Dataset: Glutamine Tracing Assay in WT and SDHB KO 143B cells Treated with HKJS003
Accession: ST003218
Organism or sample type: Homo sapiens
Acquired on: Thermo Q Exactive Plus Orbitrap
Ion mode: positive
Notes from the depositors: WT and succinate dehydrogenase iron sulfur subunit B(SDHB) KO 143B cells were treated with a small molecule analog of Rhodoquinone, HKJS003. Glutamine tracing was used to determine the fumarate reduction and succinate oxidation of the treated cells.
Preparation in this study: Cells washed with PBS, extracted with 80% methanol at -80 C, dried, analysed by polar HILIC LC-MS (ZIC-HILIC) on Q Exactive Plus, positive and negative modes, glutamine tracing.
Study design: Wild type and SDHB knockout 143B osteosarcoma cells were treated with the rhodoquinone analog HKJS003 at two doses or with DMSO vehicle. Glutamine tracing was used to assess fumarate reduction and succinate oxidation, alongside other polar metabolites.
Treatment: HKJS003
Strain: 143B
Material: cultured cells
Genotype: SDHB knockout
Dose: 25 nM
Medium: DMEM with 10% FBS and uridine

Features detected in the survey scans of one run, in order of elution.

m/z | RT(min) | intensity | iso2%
157.170 | 9.67 | 1.9e5 | -
376.971 | 9.67 | 1.8e5 | -
416.861 | 9.67 | 1.2e5 | -
321.018 | 9.67 | 1.2e5 | -
377.969 | 9.67 | 6.4e4 | -
256.928 | 9.67 | 5.6e4 | -
501.062 | 9.67 | 4.7e4 | -
183.169 | 9.67 | 4.3e4 | -
272.053 | 9.67 | 4.0e4 | -
246.054 | 9.67 | 3.7e4 | -
168.102 | 9.67 | 3.3e4 | -
200.201 | 9.67 | 3.0e4 | -
319.161 | 9.67 | 2.8e4 | -
280.990 | 9.70 | 1.9e5 | -
322.016 | 9.70 | 1.8e5 | -
336.894 | 9.70 | 1.4e5 | -
279.992 | 9.70 | 1.2e5 | -
378.967 | 9.70 | 8.9e4 | -
461.919 | 9.70 | 8.2e4 | -
315.103 | 9.70 | 6.9e4 | -
474.948 | 9.70 | 6.4e4 | -
225.016 | 9.70 | 4.9e4 | -
418.843 | 9.70 | 4.8e4 | -
280.163 | 9.70 | 4.0e4 | -
460.824 | 9.70 | 3.8e4 | -
130.164 | 9.70 | 3.7e4 | -
300.202 | 9.70 | 3.1e4 | -
235.005 | 9.70 | 3.1e4 | -
149.096 | 9.70 | 2.8e4 | -
178.036 | 9.70 | 2.7e4 | -
400.949 | 9.70 | 2.4e4 | -
262.140 | 9.72 | 3.3e5 | -
300.984 | 9.72 | 6.6e4 | -
357.934 | 9.72 | 6.6e4 | -
638.928 | 9.72 | 5.9e4 | -
333.300 | 9.72 | 3.9e4 | -
420.332 | 9.72 | 3.1e4 | -
206.154 | 9.72 | 2.8e4 | -
345.080 | 9.72 | 2.6e4 | -
304.162 | 9.75 | 1.6e5 | -
120.966 | 9.75 | 4.6e4 | -
396.861 | 9.75 | 3.9e4 | -
220.133 | 9.75 | 3.8e4 | -
208.133 | 9.75 | 3.3e4 | -
116.098 | 9.75 | 2.8e4 | -
243.027 | 9.77 | 3.1e5 | -
358.876 | 9.77 | 1.2e5 | -
438.843 | 9.77 | 1.1e5 | -
313.123 | 9.77 | 8.5e4 | -
311.110 | 9.77 | 7.6e4 | -
184.048 | 9.77 | 6.0e4 | -
398.953 | 9.77 | 5.5e4 | -
134.064 | 9.77 | 5.1e4 | -
144.102 | 9.77 | 3.8e4 | -
230.175 | 9.77 | 3.7e4 | -
335.932 | 9.77 | 3.3e4 | -
218.943 | 9.77 | 2.3e4 | -
316.127 | 9.79 | 3.3e5 | -
310.113 | 9.79 | 1.6e5 | -
261.037 | 9.79 | 1.2e5 | -
297.120 | 9.79 | 9.1e4 | -
380.858 | 9.79 | 8.0e4 | -
298.117 | 9.79 | 6.7e4 | -
314.120 | 9.79 | 6.0e4 | -
310.086 | 9.79 | 5.1e4 | -
381.952 | 9.79 | 4.4e4 | -
293.099 | 9.79 | 3.4e4 | -
219.006 | 9.82 | 8.6e4 | -
258.663 | 9.82 | 7.8e4 | -
91.055 | 9.82 | 5.5e4 | -
96.081 | 9.84 | 4.3e5 | -
210.099 | 9.84 | 7.8e4 | -
278.910 | 9.84 | 7.4e4 | -
313.029 | 9.84 | 6.3e4 | -
237.016 | 9.84 | 3.9e4 | -
200.165 | 9.84 | 3.2e4 | -
282.101 | 9.84 | 3.1e4 | -
459.068 | 9.84 | 2.9e4 | -
237.185 | 9.84 | 2.5e4 | -
273.037 | 9.87 | 1.2e5 | -
211.096 | 9.87 | 5.8e4 | -
336.105 | 9.87 | 4.5e4 | -
89.073 | 9.87 | 3.0e4 | -
258.207 | 9.87 | 2.8e4 | -
129.055 | 9.87 | 2.4e4 | -
276.156 | 9.89 | 2.2e5 | -
205.082 | 9.89 | 1.5e5 | -
127.123 | 9.89 | 3.8e4 | -
212.105 | 9.89 | 3.4e4 | -
133.080 | 9.89 | 3.0e4 | -
179.049 | 9.91 | 7.2e4 | -
132.056 | 9.91 | 4.4e4 | -
232.170 | 9.91 | 4.4e4 | -
280.163 | 9.91 | 4.3e4 | -
429.279 | 9.91 | 3.5e4 | -
72.045 | 9.91 | 3.5e4 | -
236.165 | 9.91 | 3.4e4 | -
137.065 | 9.91 | 3.3e4 | -
529.972 | 9.94 | 2.0e5 | 33
571.000 | 9.94 | 1.6e5 | -
